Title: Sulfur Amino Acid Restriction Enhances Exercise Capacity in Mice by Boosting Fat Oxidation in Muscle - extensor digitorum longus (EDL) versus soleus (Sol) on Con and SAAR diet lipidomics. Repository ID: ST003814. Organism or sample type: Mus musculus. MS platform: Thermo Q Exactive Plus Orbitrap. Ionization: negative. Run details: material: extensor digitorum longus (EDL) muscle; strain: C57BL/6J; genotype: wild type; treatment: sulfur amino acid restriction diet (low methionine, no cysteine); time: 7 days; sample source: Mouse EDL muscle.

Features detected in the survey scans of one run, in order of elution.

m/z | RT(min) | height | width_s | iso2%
257.176 | 10.94 | 3.5e4 | 70 | -
263.165 | 10.94 | 2.7e4 | 4 | -
399.203 | 10.94 | 1.9e4 | 14 | -
313.202 | 10.94 | 1.9e4 | 18 | -
488.151 | 10.94 | 1.8e4 | 13 | -
218.877 | 10.96 | 4.1e4 | 107 | -
201.077 | 10.96 | 3.7e4 | 19 | -
269.103 | 10.96 | 3.3e4 | 24 | -
297.171 | 10.96 | 3.1e4 | 80 | -
286.000 | 10.96 | 3.1e4 | 73 | -
224.827 | 10.96 | 2.8e4 | 134 | -
455.165 | 10.96 | 2.6e4 | 6 | -
271.155 | 10.96 | 2.6e4 | 73 | -
237.077 | 10.96 | 2.5e4 | 47 | -
447.224 | 10.96 | 2.4e4 | 21 | -
850.578 | 10.99 | 2.9e4 | 16 | -
945.573 | 10.99 | 2.6e4 | 6 | -
761.290 | 10.99 | 2.3e4 | 33 | -
679.633 | 10.99 | 2.1e4 | 18 | -
343.177 | 10.99 | 2.1e4 | 14 | -
355.176 | 10.99 | 1.9e4 | 49 | -
371.207 | 10.99 | 1.7e4 | 39 | -
761.918 | 11.01 | 3.1e4 | 14 | -
333.156 | 11.01 | 3.0e4 | 50 | -
833.563 | 11.01 | 2.9e4 | 19 | -
301.202 | 11.01 | 2.0e4 | 62 | -
245.984 | 11.01 | 1.8e4 | 20 | -
239.166 | 11.01 | 1.8e4 | 11 | -
215.010 | 11.01 | 1.7e4 | 60 | -
223.840 | 11.03 | 3.3e4 | 100 | -
651.301 | 11.03 | 2.9e4 | 6 | -
998.767 | 11.03 | 2.0e4 | 16 | -
318.252 | 11.03 | 2.0e4 | 20 | -
317.124 | 11.03 | 1.9e4 | 10 | -
704.962 | 11.03 | 1.8e4 | 7 | -
251.166 | 11.03 | 1.8e4 | 33 | -
359.207 | 11.03 | 1.5e4 | 11 | -
459.327 | 11.06 | 7.9e4 | 14 | -
527.293 | 11.06 | 7.4e4 | 11 | 31
239.202 | 11.06 | 2.8e4 | 60 | -
235.098 | 11.06 | 2.4e4 | 63 | -
770.664 | 11.06 | 2.3e4 | 33 | -
812.591 | 11.06 | 2.1e4 | 30 | -
215.165 | 11.06 | 2.1e4 | 11 | -
880.572 | 11.06 | 2.0e4 | 7 | -
764.269 | 11.06 | 1.5e4 | 16 | -
299.866 | 11.08 | 2.4e4 | 60 | -
383.168 | 11.08 | 2.1e4 | 57 | -
597.401 | 11.08 | 1.7e4 | 7 | -
341.234 | 11.08 | 1.4e4 | 20 | -
761.591 | 11.11 | 6.4e4 | 11 | -
898.577 | 11.11 | 3.0e4 | 34 | -
490.302 | 11.11 | 2.8e4 | 100 | -
379.083 | 11.11 | 2.2e4 | 102 | -
761.392 | 11.11 | 1.9e4 | 60 | -
707.959 | 11.11 | 1.9e4 | 23 | -
285.126 | 11.11 | 1.7e4 | 27 | -
209.118 | 11.11 | 1.7e4 | 27 | -
307.157 | 11.11 | 1.6e4 | 21 | -
315.254 | 11.11 | 1.5e4 | 17 | -
200.950 | 11.13 | 1.5e4 | 11 | -
872.565 | 11.15 | 5.1e4 | 10 | -
212.911 | 11.15 | 2.4e4 | 59 | -
874.580 | 11.15 | 2.3e4 | 26 | -
479.356 | 11.15 | 2.2e4 | 31 | -
341.206 | 11.15 | 2.1e4 | 42 | -
243.197 | 11.15 | 1.9e4 | 69 | -
468.282 | 11.15 | 1.9e4 | 11 | -
413.156 | 11.15 | 1.8e4 | 26 | -
241.072 | 11.15 | 1.8e4 | 37 | -
293.139 | 11.15 | 1.7e4 | 29 | -
235.171 | 11.15 | 1.6e4 | 30 | -
665.356 | 11.15 | 1.6e4 | 34 | -
445.256 | 11.18 | 4.8e4 | 10 | -
981.860 | 11.18 | 4.6e4 | 9 | -
444.087 | 11.18 | 4.1e4 | 10 | -
527.257 | 11.18 | 3.7e4 | 19 | -
345.282 | 11.18 | 2.9e4 | 9 | -
701.611 | 11.18 | 2.0e4 | 7 | -
223.020 | 11.18 | 1.9e4 | 16 | -
477.235 | 11.18 | 1.4e4 | 10 | -
442.090 | 11.20 | 4.2e4 | 14 | -
794.499 | 11.20 | 4.1e4 | 14 | -
761.928 | 11.20 | 3.1e4 | 33 | -
385.186 | 11.20 | 3.0e4 | 13 | -
763.259 | 11.20 | 2.4e4 | 10 | -
875.583 | 11.20 | 2.2e4 | 44 | -
755.653 | 11.20 | 1.8e4 | 29 | -
347.171 | 11.20 | 1.4e4 | 26 | -
317.249 | 11.23 | 9.1e4 | 29 | -
281.102 | 11.23 | 5.6e4 | 26 | -
817.584 | 11.23 | 3.0e4 | 60 | -
817.540 | 11.23 | 2.8e4 | 32 | -
455.166 | 11.23 | 1.6e4 | 17 | -
304.935 | 11.23 | 1.6e4 | 27 | -
365.137 | 11.23 | 1.5e4 | 14 | -
663.969 | 11.23 | 1.4e4 | 9 | -
400.322 | 11.25 | 3.7e4 | 10 | -
388.156 | 11.25 | 2.8e4 | 102 | -
899.584 | 11.25 | 2.4e4 | 22 | -
501.206 | 11.25 | 2.1e4 | 26 | -
514.325 | 11.25 | 2.0e4 | 23 | -
263.129 | 11.25 | 1.7e4 | 13 | -
761.940 | 11.27 | 2.6e4 | 19 | -
863.448 | 11.27 | 1.9e4 | 43 | -
759.970 | 11.27 | 1.8e4 | 26 | -
229.072 | 11.27 | 1.7e4 | 13 | -
854.517 | 11.27 | 1.5e4 | 10 | -
221.082 | 11.27 | 1.3e4 | 10 | -
823.622 | 11.30 | 2.1e4 | 9 | -
412.161 | 11.30 | 1.5e4 | 16 | -
313.079 | 11.32 | 8.0e4 | 10 | -
495.442 | 11.32 | 6.8e4 | 13 | -
803.197 | 11.32 | 6.3e4 | 10 | -
240.059 | 11.32 | 5.7e4 | 11 | -
804.198 | 11.32 | 5.3e4 | 9 | 50
241.057 | 11.32 | 5.0e4 | 10 | -
297.047 | 11.32 | 4.7e4 | 9 | -
864.195 | 11.32 | 3.5e4 | 7 | -
817.211 | 11.32 | 2.7e4 | 9 | -
387.098 | 11.32 | 2.4e4 | 6 | -
387.166 | 11.32 | 1.8e4 | 20 | -
310.177 | 11.32 | 1.5e4 | 14 | -
208.098 | 11.32 | 1.4e4 | 14 | -
724.666 | 11.32 | 1.3e4 | 10 | -
396.147 | 11.35 | 1.9e4 | 47 | -
343.176 | 11.35 | 1.7e4 | 43 | -
290.969 | 11.35 | 1.7e4 | 24 | -
331.265 | 11.37 | 4.3e4 | 13 | -
258.819 | 11.37 | 3.2e4 | 106 | -
327.191 | 11.37 | 2.1e4 | 54 | -
828.520 | 11.37 | 1.6e4 | 14 | -
299.223 | 11.37 | 1.5e4 | 23 | -
760.305 | 11.39 | 3.7e4 | 30 | -
687.571 | 11.39 | 3.6e4 | 17 | -
758.971 | 11.39 | 3.2e4 | 14 | -
817.504 | 11.39 | 2.9e4 | 9 | -
358.312 | 11.39 | 2.9e4 | 9 | -
865.503 | 11.39 | 2.8e4 | 9 | -
535.473 | 11.39 | 2.8e4 | 16 | -
281.140 | 11.39 | 1.8e4 | 50 | -
793.540 | 11.39 | 1.7e4 | 11 | -
287.223 | 11.39 | 1.6e4 | 24 | -
245.140 | 11.39 | 1.6e4 | 21 | -
239.165 | 11.39 | 1.5e4 | 24 | -
355.286 | 11.42 | 5.4e4 | 21 | -
820.514 | 11.42 | 3.2e4 | 13 | -
297.869 | 11.42 | 3.1e4 | 59 | -
701.334 | 11.42 | 2.4e4 | 60 | -
650.950 | 11.42 | 2.1e4 | 19 | -
626.272 | 11.42 | 1.7e4 | 10 | -
729.143 | 11.44 | 4.7e4 | 10 | 55
873.569 | 11.44 | 1.8e4 | 7 | -
404.105 | 11.44 | 1.7e4 | 60 | -
229.181 | 11.44 | 1.4e4 | 13 | -
837.508 | 11.46 | 1.9e4 | 16 | -
662.970 | 11.46 | 1.8e4 | 10 | -
323.150 | 11.46 | 1.7e4 | 26 | -
351.291 | 11.46 | 1.6e4 | 14 | -
461.239 | 11.46 | 1.4e4 | 14 | -
295.119 | 11.46 | 1.3e4 | 11 | -
351.252 | 11.49 | 7.4e4 | 9 | -
923.632 | 11.49 | 2.3e4 | 56 | -
373.011 | 11.49 | 1.9e4 | 43 | -
315.254 | 11.49 | 1.9e4 | 20 | -
375.167 | 11.49 | 1.7e4 | 17 | -
221.082 | 11.49 | 1.6e4 | 24 | -
789.666 | 11.49 | 1.6e4 | 11 | -
479.357 | 11.49 | 1.5e4 | 11 | -
407.282 | 11.49 | 1.4e4 | 11 | -
501.242 | 11.49 | 1.4e4 | 7 | -
293.213 | 11.49 | 1.4e4 | 14 | -
317.124 | 11.49 | 1.4e4 | 11 | -
503.249 | 11.49 | 1.4e4 | 9 | -
711.009 | 11.51 | 2.4e4 | 110 | -
245.984 | 11.51 | 2.1e4 | 34 | -
203.905 | 11.51 | 2.1e4 | 57 | -
552.341 | 11.51 | 1.6e4 | 13 | -
623.526 | 11.51 | 1.5e4 | 13 | -
374.222 | 11.51 | 1.5e4 | 27 | -
336.291 | 11.54 | 2.9e4 | 7 | -
267.197 | 11.54 | 2.4e4 | 103 | -
753.577 | 11.54 | 2.3e4 | 56 | -
479.255 | 11.54 | 2.2e4 | 73 | -
463.012 | 11.54 | 2.0e4 | 14 | -
371.171 | 11.54 | 1.9e4 | 42 | -
383.144 | 11.54 | 1.6e4 | 11 | -
430.341 | 11.54 | 1.5e4 | 9 | -
824.625 | 11.54 | 1.4e4 | 9 | -
493.372 | 11.56 | 2.5e4 | 11 | -
704.963 | 11.56 | 2.0e4 | 30 | -
272.232 | 11.56 | 1.5e4 | 42 | -
329.124 | 11.56 | 1.4e4 | 13 | -
509.458 | 11.58 | 2.7e4 | 10 | -
223.020 | 11.58 | 1.9e4 | 34 | -
665.966 | 11.58 | 1.8e4 | 24 | -
514.325 | 11.58 | 1.6e4 | 33 | -
821.658 | 11.58 | 1.4e4 | 16 | -
429.334 | 11.58 | 1.3e4 | 10 | -
265.849 | 11.61 | 3.0e4 | 70 | -
287.150 | 11.61 | 2.5e4 | 49 | -
498.171 | 11.61 | 1.8e4 | 27 | -
381.231 | 11.61 | 1.8e4 | 27 | -
245.895 | 11.61 | 1.5e4 | 16 | -
275.169 | 11.61 | 1.2e4 | 9 | -
479.447 | 11.63 | 3.1e4 | 10 | -
778.503 | 11.63 | 2.5e4 | 16 | -
823.624 | 11.63 | 2.3e4 | 31 | -
395.353 | 11.63 | 1.8e4 | 11 | -
229.970 | 11.63 | 1.7e4 | 37 | -
445.208 | 11.63 | 1.6e4 | 9 | -
212.850 | 11.63 | 1.6e4 | 24 | -
877.486 | 11.63 | 1.5e4 | 23 | -
692.960 | 11.66 | 3.2e4 | 63 | -
808.612 | 11.66 | 1.4e4 | 13 | -
307.265 | 11.68 | 1.1e5 | 17 | -
255.365 | 11.68 | 4.3e4 | 26 | -
817.540 | 11.68 | 2.0e4 | 24 | -
369.128 | 11.68 | 1.7e4 | 46 | -
701.610 | 11.68 | 1.5e4 | 13 | -
764.284 | 11.68 | 1.2e4 | 7 | -
341.966 | 11.70 | 2.6e4 | 60 | -
872.567 | 11.70 | 2.2e4 | 7 | -
455.166 | 11.70 | 1.8e4 | 19 | -
597.401 | 11.70 | 1.3e4 | 11 | -
983.034 | 11.73 | 2.8e4 | 10 | -
285.098 | 11.73 | 1.6e4 | 37 | -
283.418 | 11.73 | 1.5e4 | 6 | -
460.330 | 11.73 | 1.5e4 | 7 | -
401.241 | 11.73 | 1.4e4 | 9 | -
337.311 | 11.73 | 1.3e4 | 7 | -
243.180 | 11.73 | 1.3e4 | 11 | -
469.283 | 11.73 | 1.2e4 | 12 | -
763.284 | 11.75 | 2.5e4 | 30 | -
876.596 | 11.75 | 2.2e4 | 19 | -
200.950 | 11.75 | 1.7e4 | 14 | -
761.310 | 11.75 | 1.6e4 | 13 | -
864.443 | 11.75 | 1.5e4 | 13 | -
834.531 | 11.75 | 1.4e4 | 12 | -
280.958 | 11.78 | 2.3e4 | 96 | -
345.280 | 11.78 | 2.3e4 | 9 | -
407.293 | 11.78 | 1.8e4 | 23 | -
444.985 | 11.78 | 1.8e4 | 57 | -
211.063 | 11.78 | 1.8e4 | 24 | -
463.234 | 11.78 | 1.6e4 | 39 | -
313.192 | 11.78 | 1.4e4 | 6 | -
295.264 | 11.82 | 1.1e5 | 17 | -
362.982 | 11.82 | 3.6e4 | 63 | -
453.205 | 11.82 | 2.6e4 | 60 | -
654.303 | 11.82 | 2.2e4 | 9 | -
864.577 | 11.82 | 1.7e4 | 19 | -
782.589 | 11.82 | 1.6e4 | 13 | -
896.566 | 11.85 | 3.2e4 | 9 | -
323.189 | 11.85 | 2.1e4 | 37 | -
646.954 | 11.85 | 1.9e4 | 27 | -
367.286 | 11.85 | 1.4e4 | 14 | -
704.559 | 11.87 | 4.2e4 | 7 | -
701.584 | 11.87 | 3.5e4 | 9 | -
494.224 | 11.87 | 2.2e4 | 7 | -
861.451 | 11.87 | 1.9e4 | 27 | -
235.171 | 11.87 | 1.8e4 | 13 | -
299.223 | 11.87 | 1.8e4 | 26 | -
323.151 | 11.87 | 1.7e4 | 17 | -
385.187 | 11.87 | 1.6e4 | 16 | -
491.225 | 11.89 | 8.9e4 | 9 | 41
491.318 | 11.89 | 4.3e4 | 17 | -
819.518 | 11.89 | 4.0e4 | 7 | -
379.156 | 11.89 | 2.9e4 | 69 | -
763.263 | 11.89 | 2.6e4 | 14 | -
241.072 | 11.89 | 1.9e4 | 14 | -
736.211 | 11.89 | 1.8e4 | 9 | -
722.589 | 11.89 | 1.7e4 | 21 | -
761.291 | 11.89 | 1.7e4 | 9 | -
551.033 | 11.89 | 1.6e4 | 13 | -
447.224 | 11.89 | 1.5e4 | 6 | -
411.158 | 11.92 | 6.4e4 | 67 | -
771.518 | 11.92 | 3.5e4 | 10 | -
265.947 | 11.92 | 2.7e4 | 67 | -
413.156 | 11.92 | 2.3e4 | 23 | -
331.177 | 11.92 | 2.2e4 | 52 | -
677.541 | 11.92 | 2.0e4 | 7 | -
818.589 | 11.92 | 1.9e4 | 59 | -
553.875 | 11.92 | 1.9e4 | 43 | -
290.969 | 11.92 | 1.8e4 | 10 | -
355.177 | 11.92 | 1.8e4 | 17 | -
822.603 | 11.92 | 1.7e4 | 29 | -
309.280 | 11.92 | 1.6e4 | 16 | -
289.129 | 11.92 | 1.6e4 | 19 | -
237.077 | 11.92 | 1.6e4 | 7 | -
383.144 | 11.92 | 1.5e4 | 10 | -
229.072 | 11.92 | 1.4e4 | 11 | -
819.650 | 11.92 | 1.3e4 | 9 | -
286.000 | 11.94 | 1.9e4 | 10 | -
495.216 | 11.94 | 1.3e4 | 19 | -
794.632 | 11.97 | 1.9e4 | 16 | -
307.157 | 11.97 | 1.8e4 | 37 | -
231.124 | 11.97 | 1.7e4 | 27 | -
758.954 | 11.99 | 4.2e4 | 17 | -
503.229 | 11.99 | 3.1e4 | 40 | -
353.216 | 11.99 | 2.9e4 | 62 | -
267.144 | 11.99 | 2.8e4 | 129 | -
237.150 | 11.99 | 2.0e4 | 36 | -
429.213 | 11.99 | 1.9e4 | 35 | -
881.518 | 12.01 | 8.0e4 | 11 | -
407.187 | 12.01 | 5.0e4 | 181 | -
425.223 | 12.01 | 4.8e4 | 7 | -
665.966 | 12.01 | 4.0e4 | 14 | -
326.315 | 12.01 | 3.8e4 | 17 | -
259.082 | 12.01 | 3.6e4 | 129 | -
255.160 | 12.01 | 3.3e4 | 27 | -
387.203 | 12.01 | 3.1e4 | 117 | -
387.166 | 12.01 | 2.0e4 | 56 | -
512.245 | 12.04 | 1.0e5 | 11 | -
341.197 | 12.04 | 9.1e4 | 18 | -
351.252 | 12.04 | 7.7e4 | 11 | -
243.899 | 12.04 | 6.1e4 | 113 | -
729.479 | 12.04 | 5.5e4 | 7 | -
857.518 | 12.04 | 5.1e4 | 7 | -
331.139 | 12.04 | 5.0e4 | 4 | -
202.903 | 12.04 | 4.4e4 | 70 | -
490.147 | 12.04 | 4.0e4 | 14 | -
655.589 | 12.04 | 3.8e4 | 7 | -
220.147 | 12.04 | 2.4e4 | 59 | -
343.140 | 12.04 | 2.4e4 | 125 | -
222.158 | 12.04 | 1.6e4 | 16 | -
539.504 | 12.06 | 1.1e5 | 11 | -
505.229 | 12.06 | 1.0e5 | 11 | -
294.179 | 12.06 | 9.6e4 | 17 | -
240.059 | 12.06 | 9.2e4 | 7 | -
611.276 | 12.06 | 8.8e4 | 13 | -
460.146 | 12.06 | 8.6e4 | 11 | -
455.146 | 12.06 | 8.3e4 | 10 | -
241.057 | 12.06 | 7.8e4 | 6 | -
877.216 | 12.06 | 7.7e4 | 7 | 67
321.210 | 12.06 | 7.0e4 | 18 | -
459.227 | 12.06 | 7.0e4 | 11 | -
381.242 | 12.06 | 6.9e4 | 8 | -
513.248 | 12.06 | 6.2e4 | 6 | -
647.477 | 12.06 | 5.9e4 | 6 | -
219.855 | 12.06 | 5.7e4 | 8 | -
463.146 | 12.06 | 5.4e4 | 8 | -
967.880 | 12.06 | 5.2e4 | 8 | -
445.243 | 12.06 | 5.0e4 | 11 | -
662.969 | 12.06 | 4.9e4 | 6 | -
401.218 | 12.06 | 2.9e4 | 101 | -
565.521 | 12.06 | 2.6e4 | 10 | -
271.082 | 12.06 | 2.6e4 | 74 | -
561.487 | 12.06 | 2.5e4 | 8 | -
701.500 | 12.06 | 2.3e4 | 8 | -
347.171 | 12.06 | 2.2e4 | 40 | -
432.340 | 12.06 | 1.8e4 | 20 | -
664.965 | 12.08 | 1.0e5 | 8 | -
458.144 | 12.08 | 9.1e4 | 11 | -
659.453 | 12.08 | 8.0e4 | 7 | -
457.144 | 12.08 | 7.3e4 | 7 | -
442.111 | 12.08 | 7.0e4 | 8 | -
221.853 | 12.08 | 6.7e4 | 10 | -
283.722 | 12.08 | 6.2e4 | 10 | -
223.886 | 12.08 | 5.8e4 | 6 | -
450.245 | 12.08 | 5.7e4 | 10 | -
215.129 | 12.08 | 5.2e4 | 30 | -
977.775 | 12.08 | 4.7e4 | 6 | -
361.276 | 12.08 | 4.1e4 | 7 | -
275.150 | 12.08 | 2.9e4 | 63 | -
357.156 | 12.08 | 2.6e4 | 111 | -
461.239 | 12.08 | 2.1e4 | 37 | -
654.302 | 12.11 | 8.1e4 | 10 | -
459.144 | 12.11 | 7.6e4 | 13 | -
288.995 | 12.11 | 7.0e4 | 11 | -
530.277 | 12.11 | 6.0e4 | 6 | -
271.192 | 12.11 | 4.0e4 | 31 | -
587.232 | 12.11 | 4.0e4 | 8 | -
327.190 | 12.11 | 3.6e4 | 16 | -
267.124 | 12.11 | 2.1e4 | 93 | -
357.192 | 12.13 | 5.5e4 | 21 | -
383.190 | 12.13 | 4.8e4 | 11 | -
880.514 | 12.13 | 3.9e4 | 17 | -
337.206 | 12.13 | 3.6e4 | 137 | -
269.103 | 12.13 | 3.4e4 | 8 | -
389.182 | 12.13 | 3.4e4 | 23 | -
488.151 | 12.13 | 3.4e4 | 8 | -
473.239 | 12.13 | 3.0e4 | 28 | -
455.165 | 12.13 | 2.8e4 | 6 | -
497.168 | 12.15 | 7.2e4 | 458 | -
419.240 | 12.15 | 3.3e4 | 46 | -
407.293 | 12.15 | 2.9e4 | 54 | -
441.251 | 12.15 | 2.5e4 | 25 | -
612.280 | 12.15 | 2.4e4 | 7 | -
255.106 | 12.15 | 2.4e4 | 11 | -
822.529 | 12.18 | 9.2e4 | 16 | -
806.498 | 12.18 | 4.4e4 | 11 | -
345.280 | 12.18 | 4.3e4 | 11 | -
919.881 | 12.18 | 4.0e4 | 6 | -
760.295 | 12.18 | 3.9e4 | 7 | -
476.338 | 12.18 | 2.5e4 | 59 | -
201.026 | 12.18 | 2.4e4 | 11 | -
371.171 | 12.18 | 2.4e4 | 39 | -
248.080 | 12.18 | 2.2e4 | 20 | -
209.118 | 12.18 | 2.1e4 | 20 | -
681.617 | 12.20 | 5.5e4 | 11 | -
